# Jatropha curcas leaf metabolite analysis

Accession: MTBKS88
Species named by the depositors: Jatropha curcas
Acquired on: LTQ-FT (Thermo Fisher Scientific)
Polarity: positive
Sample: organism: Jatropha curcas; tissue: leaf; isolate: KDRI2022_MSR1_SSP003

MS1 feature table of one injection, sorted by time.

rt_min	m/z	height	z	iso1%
46.80	562.342	7.6e3	-	-
46.80	872.538	2.9e3	-	-
46.80	405.196	2.9e3	-	-
46.87	235.183	6.3e3	-	-
46.93	347.220	1.7e4	-	-
46.93	561.840	1.0e4	1	29
46.93	856.543	7.4e3	1	37
46.97	861.499	7.5e3	1	44
46.97	1140.657	7.4e3	-	-
47.00	363.214	4.8e3	-	-
47.03	304.641	3.8e3	-	-
47.10	309.999	2.1e4	-	-
47.17	561.840	8.9e3	-	-
47.23	271.188	4.5e3	-	-
47.30	379.039	6.9e3	-	-
47.33	374.549	3.0e3	-	-
47.43	381.036	3.1e3	-	-
47.46	379.039	6.1e3	-	-
47.60	1109.665	3.8e3	-	-
47.67	621.262	8.9e3	-	-
47.73	742.475	7.5e3	1	46
47.77	643.226	2.0e4	-	-
47.77	1263.518	8.4e3	1	73
47.77	1360.856	7.9e3	-	-
47.77	379.038	6.1e3	-	-
47.77	321.627	5.0e3	2	36
47.77	321.619	4.8e3	2	39
47.77	660.231	3.3e3	-	-
47.77	310.635	3.1e3	2	61
47.80	622.265	5.7e3	-	-
47.80	622.248	4.8e3	1	26
47.80	1287.839	3.1e3	-	-
47.83	321.627	4.1e3	2	45
47.83	309.004	3.9e3	-	-
47.86	1241.536	1.2e4	1	86
47.86	621.284	8.3e3	-	-
47.89	621.245	1.2e4	-	-
47.89	644.229	8.1e3	1	18
47.89	310.636	3.4e3	-	-
47.89	311.001	3.3e3	-	-
